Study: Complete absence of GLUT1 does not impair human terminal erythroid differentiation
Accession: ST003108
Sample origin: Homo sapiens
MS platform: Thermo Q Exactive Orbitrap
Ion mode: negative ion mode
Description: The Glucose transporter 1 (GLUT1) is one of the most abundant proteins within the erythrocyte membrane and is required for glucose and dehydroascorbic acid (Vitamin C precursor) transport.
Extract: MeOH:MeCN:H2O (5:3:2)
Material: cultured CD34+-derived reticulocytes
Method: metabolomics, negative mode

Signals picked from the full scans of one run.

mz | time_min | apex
684.455 | 2.54 | 2.5e4
736.492 | 2.54 | 2.1e4
455.248 | 2.54 | 1.9e4
643.577 | 2.54 | 1.8e4
719.534 | 2.54 | 1.5e4
867.467 | 2.54 | 1.1e4
866.588 | 2.54 | 1.0e4
162.913 | 2.54 | 8.2e3
595.373 | 2.54 | 7.2e3
726.544 | 2.54 | 7.0e3
548.424 | 2.54 | 6.8e3
139.013 | 2.54 | 6.1e3
689.582 | 2.54 | 6.9e4
580.359 | 2.54 | 3.0e4
748.568 | 2.54 | 2.8e4
595.120 | 2.54 | 2.1e4
786.672 | 2.54 | 2.0e4
762.586 | 2.54 | 1.9e4
864.448 | 2.54 | 1.2e4
345.283 | 2.54 | 1.1e4
787.533 | 2.54 | 9.5e3
832.511 | 2.54 | 9.3e3
700.984 | 2.54 | 8.0e3
168.029 | 2.54 | 7.3e3
569.328 | 2.54 | 6.9e3
833.610 | 2.54 | 6.4e3
539.325 | 2.54 | 6.4e3
187.060 | 2.54 | 6.3e3
298.247 | 2.54 | 6.2e3
150.888 | 2.56 | 7.1e3
99.044 | 2.56 | 5.0e3
145.049 | 2.56 | 8.7e3
393.312 | 2.56 | 5.8e3
137.985 | 2.56 | 5.0e3
717.526 | 2.57 | 1.9e4
832.607 | 2.57 | 1.2e4
611.329 | 2.57 | 1.1e4
736.527 | 2.57 | 9.6e3
289.087 | 2.57 | 9.2e3
503.208 | 2.57 | 8.2e3
819.594 | 2.57 | 8.1e3
845.610 | 2.57 | 7.9e3
715.610 | 2.57 | 6.6e3
507.121 | 2.57 | 6.5e3
472.259 | 2.57 | 6.5e3
325.275 | 2.57 | 6.0e3
190.014 | 2.57 | 5.9e3
118.028 | 2.58 | 6.1e3
101.059 | 2.58 | 6.1e3
787.672 | 2.58 | 5.8e3
306.134 | 2.59 | 3.5e4
393.300 | 2.59 | 1.9e4
341.270 | 2.59 | 1.8e4
478.294 | 2.59 | 1.7e4
247.170 | 2.59 | 1.0e4
528.309 | 2.59 | 9.7e3
797.533 | 2.59 | 7.2e3
378.276 | 2.59 | 5.8e3
131.033 | 2.59 | 5.7e3
555.266 | 2.59 | 5.7e3
461.115 | 2.60 | 1.8e4
378.304 | 2.60 | 9.2e3
213.055 | 2.60 | 6.7e3
159.941 | 2.60 | 5.9e3
159.047 | 2.60 | 5.5e3
583.513 | 2.61 | 2.7e4
166.013 | 2.61 | 6.2e3
97.064 | 2.61 | 6.0e3
762.507 | 2.61 | 5.4e4
785.669 | 2.61 | 2.5e4
866.464 | 2.61 | 2.1e4
792.558 | 2.61 | 1.9e4
672.452 | 2.61 | 1.1e4
701.534 | 2.61 | 1.1e4
419.300 | 2.61 | 1.0e4
663.488 | 2.61 | 1.0e4
369.300 | 2.61 | 9.1e3
409.271 | 2.61 | 8.5e3
820.555 | 2.61 | 8.2e3
611.383 | 2.61 | 6.8e3
551.362 | 2.61 | 6.5e3
761.581 | 2.62 | 4.3e4
301.217 | 2.62 | 4.2e4
297.243 | 2.62 | 3.5e4
723.980 | 2.62 | 1.7e4
550.315 | 2.62 | 1.3e4
117.054 | 2.62 | 6.6e3
341.197 | 2.63 | 1.1e4
613.559 | 2.63 | 9.7e3
720.538 | 2.63 | 5.7e3
183.102 | 2.63 | 5.7e3
357.246 | 2.63 | 5.6e3
118.925 | 2.64 | 6.5e4
217.853 | 2.64 | 1.0e4
102.018 | 2.64 | 8.7e3
119.945 | 2.64 | 7.4e3
231.087 | 2.64 | 6.9e3
158.081 | 2.64 | 6.9e3
161.934 | 2.65 | 9.5e3
595.373 | 2.65 | 8.5e3
74.989 | 2.65 | 4.3e4
598.130 | 2.65 | 1.1e4
151.005 | 2.65 | 6.9e3
159.101 | 2.65 | 6.6e3
227.092 | 2.65 | 4.9e3
298.046 | 2.66 | 4.1e4
299.044 | 2.66 | 3.3e4
808.513 | 2.66 | 2.9e4
839.563 | 2.66 | 2.9e4
92.020 | 2.66 | 1.9e4
150.008 | 2.66 | 1.8e4
476.385 | 2.66 | 1.3e4
142.924 | 2.66 | 8.4e3
140.985 | 2.66 | 8.0e3
353.200 | 2.66 | 7.6e3
150.888 | 2.66 | 7.4e3
127.039 | 2.66 | 6.7e3
133.990 | 2.66 | 6.7e3
211.126 | 2.66 | 6.4e3
706.571 | 2.66 | 6.0e3
366.221 | 2.66 | 5.1e3
722.473 | 2.67 | 9.4e3
829.534 | 2.67 | 8.1e3
728.559 | 2.67 | 6.8e3
219.102 | 2.67 | 5.0e3
282.252 | 2.67 | 4.6e3
515.214 | 2.67 | 1.5e4
94.923 | 2.67 | 8.8e3
159.029 | 2.67 | 8.8e3
125.899 | 2.67 | 6.6e3
159.941 | 2.67 | 6.5e3
711.447 | 2.68 | 2.6e4
788.521 | 2.68 | 1.2e4
216.054 | 2.68 | 7.8e3
229.108 | 2.68 | 6.9e3
248.080 | 2.69 | 5.1e3
229.144 | 2.69 | 4.7e3
299.259 | 2.69 | 2.6e4
145.086 | 2.69 | 6.3e3
111.007 | 2.69 | 5.4e3
478.294 | 2.70 | 3.2e4
809.516 | 2.70 | 1.9e4
337.311 | 2.70 | 1.4e4
367.243 | 2.70 | 8.2e3
239.128 | 2.70 | 7.1e3
166.013 | 2.70 | 6.1e3
739.539 | 2.70 | 5.1e3
571.512 | 2.73 | 4.2e4
684.957 | 2.73 | 2.7e4
773.533 | 2.73 | 2.1e4
844.607 | 2.73 | 1.6e4
864.575 | 2.73 | 1.1e4
715.609 | 2.73 | 1.1e4
749.573 | 2.73 | 1.0e4
760.513 | 2.73 | 8.5e3
778.566 | 2.73 | 8.1e3
487.419 | 2.73 | 6.4e3
393.301 | 2.74 | 1.8e4
125.023 | 2.74 | 1.4e4
337.205 | 2.74 | 6.0e3
159.047 | 2.74 | 8.3e3
239.092 | 2.74 | 7.4e3
759.617 | 2.74 | 6.0e3
130.086 | 2.74 | 5.0e3
437.327 | 2.75 | 2.7e4
508.340 | 2.75 | 1.7e4
195.044 | 2.75 | 1.2e4
705.980 | 2.75 | 7.9e3
822.437 | 2.75 | 7.7e3
126.904 | 2.75 | 7.2e3
243.160 | 2.75 | 6.8e3
271.119 | 2.75 | 6.5e3
139.013 | 2.75 | 6.4e3
462.117 | 2.75 | 6.1e3
585.351 | 2.76 | 4.4e4
817.579 | 2.76 | 2.2e4
640.292 | 2.76 | 1.3e4
146.965 | 2.76 | 1.2e4
187.060 | 2.76 | 8.3e3
409.272 | 2.76 | 8.1e3
288.072 | 2.76 | 7.4e3
125.059 | 2.76 | 7.3e3
124.039 | 2.76 | 7.2e3
765.559 | 2.76 | 7.2e3
102.955 | 2.76 | 6.5e3
116.971 | 2.76 | 6.4e3
102.018 | 2.76 | 6.3e3
90.026 | 2.76 | 6.1e3
419.300 | 2.76 | 6.0e3
243.123 | 2.76 | 8.3e3
817.536 | 2.76 | 6.4e3
560.329 | 2.77 | 2.7e4
381.337 | 2.77 | 8.9e3
726.544 | 2.77 | 8.6e3
723.478 | 2.78 | 1.8e4
715.511 | 2.78 | 1.7e4
475.391 | 2.78 | 1.6e4
703.598 | 2.79 | 5.5e4
136.897 | 2.79 | 2.9e4
530.325 | 2.79 | 1.7e4
